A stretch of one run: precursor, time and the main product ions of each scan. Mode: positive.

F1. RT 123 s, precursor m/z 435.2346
intense (25-100%): 144.0670 158.0576 160.0844 170.0677 171.0758 172.0565 175.0874 435.2306
moderate (5-25%): 55.0157 91.0528 92.0465 107.0810 118.0603 130.0656 131.0679 132.0778 144.0803 151.0424 162.0715 172.0853 177.0627 183.1171 190.0934 196.0854 199.0895 200.0843 201.0681 202.0993 225.0985 225.1137 239.0874 241.0998 255.1236 256.1230 261.1273 271.1738

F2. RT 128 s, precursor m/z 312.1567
intense (25-100%): 312.1530
moderate (5-25%): 107.0817 119.0403 197.1134 199.0829 214.1456 231.1863 269.1280 295.9557 297.2042
faint (0-5%): 271.1685

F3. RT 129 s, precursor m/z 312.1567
intense (25-100%): 199.1299 312.1554
moderate (5-25%): 132.0088 133.0959 151.0835 159.0794 162.0415 179.1431 184.1156 200.1396 200.1543 210.1172 220.0661 222.0598 247.1394 281.1270
faint (0-5%): 119.0338 167.0743

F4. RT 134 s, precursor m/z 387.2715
intense (25-100%): 55.0503 105.0704 107.0343 127.9853 175.0879 175.1486 202.0808 232.0956 247.0749 387.2674
moderate (5-25%): 113.9643 117.0459 159.1129 187.1124 189.0747 216.9328 316.1750 329.1290
faint (0-5%): 188.0918

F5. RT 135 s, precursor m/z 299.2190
intense (25-100%): 299.2186
moderate (5-25%): 174.1040 183.1576
faint (0-5%): 73.0467 246.1792 259.2001 270.1002 283.0435 283.1629

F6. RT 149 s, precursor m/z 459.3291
intense (25-100%): 459.3336
faint (0-5%): 146.0522 149.0794 153.1500 412.2920 426.2467 443.3700

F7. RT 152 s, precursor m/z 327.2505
intense (25-100%): 57.0811 135.1329 161.1466 172.1179 271.0492 273.2019
moderate (5-25%): 183.1297 260.1880

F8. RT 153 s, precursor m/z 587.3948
intense (25-100%): 587.3954
faint (0-5%): 171.1193 177.1054 291.2236 537.3503 555.3588 573.3879 574.3720

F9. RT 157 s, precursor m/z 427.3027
intense (25-100%): 68.0468 77.0396 107.0820 169.0604 252.1129
moderate (5-25%): 67.0508 80.0482 93.0575 93.0687 129.0644 130.0659 132.0470 132.0831 135.1006 147.0631 147.1138 158.0393 180.0530 196.0564 197.0544 198.0702 200.1394 233.1110 235.1352 238.1358 287.0849 320.1728
faint (0-5%): 303.1333

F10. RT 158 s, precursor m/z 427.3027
intense (25-100%): 427.3018
moderate (5-25%): 214.1625
faint (0-5%): 111.0392 113.0947 301.1541 394.3366 413.3187 424.8067

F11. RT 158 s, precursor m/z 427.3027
intense (25-100%): 427.3015
moderate (5-25%): 85.0983
faint (0-5%): 57.9363 109.1020 133.0819 135.1161 147.0657 185.1230 252.1112 265.1203 293.1077 344.2375

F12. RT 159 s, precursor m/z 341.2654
intense (25-100%): 341.2682
faint (0-5%): 341.4971

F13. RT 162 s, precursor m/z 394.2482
intense (25-100%): 362.2227 363.2246
moderate (5-25%): 394.2501
faint (0-5%): 133.0818 196.1207

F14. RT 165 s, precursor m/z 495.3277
intense (25-100%): 495.3256
moderate (5-25%): 145.1231 480.7504
faint (0-5%): 93.0739 231.1339 321.2179 357.2669 437.2041 439.2388 481.9785

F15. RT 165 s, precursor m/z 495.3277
intense (25-100%): 69.0314 107.0841 134.0451 194.1976 206.0934 311.2896 339.2086 349.2604
moderate (5-25%): 57.0684 62.9787 179.1070 252.1122 295.2436 318.7531 363.1665 385.0363 495.3316

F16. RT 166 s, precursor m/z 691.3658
intense (25-100%): 691.3690
moderate (5-25%): 551.5031 552.5182
faint (0-5%): 127.9668 396.1378 454.3105 549.6343 551.7698 553.5015 593.4483 648.6440

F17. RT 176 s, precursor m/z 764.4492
intense (25-100%): 364.2348 365.2376 764.4431
moderate (5-25%): 366.2425

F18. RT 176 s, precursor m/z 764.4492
intense (25-100%): 364.2387 365.2407
moderate (5-25%): 366.2372

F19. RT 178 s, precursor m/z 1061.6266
intense (25-100%): 1061.6305
faint (0-5%): 453.1584 485.1674 769.4915 794.3340 825.5131 885.5634 914.5424 1055.5210 1058.3539 1059.1055

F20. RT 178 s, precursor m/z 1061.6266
intense (25-100%): 1061.6313
faint (0-5%): 354.1361 457.2102 515.2043 584.2448 700.4788 700.5155 701.4843 771.3533 783.4679 791.4577 796.0851 815.5339 825.7422 868.5610 914.5826

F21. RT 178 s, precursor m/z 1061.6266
intense (25-100%): 1061.6315
faint (0-5%): 164.0202 239.1425 245.0893 355.1975 400.1597 458.2075 501.1976 503.1887 546.2351 588.5390 599.3743 604.2757 700.4850 741.3350 753.4712 754.4786 793.3674 794.3583 798.4720 801.1761 815.5043 824.5101 869.5499 870.5190 897.5441 914.5413 915.5796 923.7314 1032.6038 1033.6508 1043.6244 1055.8927 1057.2629

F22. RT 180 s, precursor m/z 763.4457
intense (25-100%): 364.2376 763.4456
moderate (5-25%): 365.2408
faint (0-5%): 366.2366

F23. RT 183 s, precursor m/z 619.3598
intense (25-100%): 619.3632
faint (0-5%): 575.3850

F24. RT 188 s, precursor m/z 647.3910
intense (25-100%): 647.3948

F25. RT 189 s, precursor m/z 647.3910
intense (25-100%): 647.3927
faint (0-5%): 85.8726

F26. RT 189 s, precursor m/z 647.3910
intense (25-100%): 647.3922
faint (0-5%): 119.9797 513.3636

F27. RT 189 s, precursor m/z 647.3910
intense (25-100%): 647.3918
moderate (5-25%): 391.1564
faint (0-5%): 73.0260 83.0514 174.0122 238.1138 392.1569 527.3298 645.0372

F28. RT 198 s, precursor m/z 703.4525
intense (25-100%): 703.4557
faint (0-5%): 524.8241

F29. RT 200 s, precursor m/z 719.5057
intense (25-100%): 719.5054
moderate (5-25%): 435.2321
faint (0-5%): 369.7668 436.1887 436.2338 437.2328 453.2288 462.1002 566.2777 619.2779 662.9345 665.7668 717.8667

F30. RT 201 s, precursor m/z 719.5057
intense (25-100%): 719.5056
moderate (5-25%): 435.2350
faint (0-5%): 436.2382

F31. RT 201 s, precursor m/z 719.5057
intense (25-100%): 435.2331 719.5062
moderate (5-25%): 436.2343
faint (0-5%): 437.2366

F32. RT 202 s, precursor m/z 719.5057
intense (25-100%): 719.5038
moderate (5-25%): 435.2272
faint (0-5%): 256.2633 436.2543 641.9173 645.3992

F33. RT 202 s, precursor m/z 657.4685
intense (25-100%): 657.4670
faint (0-5%): 317.1678 642.5562

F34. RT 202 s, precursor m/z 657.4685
intense (25-100%): 317.1705 657.4721
moderate (5-25%): 83.0859 318.1710 421.3108 601.3955
faint (0-5%): 71.0835 85.0977 129.9864 138.0257 261.1176 319.1859 362.2368 600.3929 602.3971 655.2269

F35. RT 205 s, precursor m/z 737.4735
intense (25-100%): 737.4772
faint (0-5%): 356.7873 501.3521

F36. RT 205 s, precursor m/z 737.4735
intense (25-100%): 737.4755
faint (0-5%): 672.3878 734.8331

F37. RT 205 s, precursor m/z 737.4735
intense (25-100%): 737.4716
faint (0-5%): 494.2929 509.3958 688.4057 709.4025

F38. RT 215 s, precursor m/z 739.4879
intense (25-100%): 739.4910
faint (0-5%): 172.1098 324.1442 377.3700 587.1121

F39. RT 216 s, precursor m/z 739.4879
intense (25-100%): 739.4918
faint (0-5%): 57.0334 97.0627 110.0931 121.0615 191.0017 215.1642 265.9593 284.2318 605.2830 635.5087 659.4797 671.4096 707.4040 707.5245

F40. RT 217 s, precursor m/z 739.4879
intense (25-100%): 739.4883
faint (0-5%): 157.0544 159.9099 365.2382 605.9139

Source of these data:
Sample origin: Antarctic bacteria
Mass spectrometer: Agilent QTOF
Treatment: untreated control
Medium: CGA
Study: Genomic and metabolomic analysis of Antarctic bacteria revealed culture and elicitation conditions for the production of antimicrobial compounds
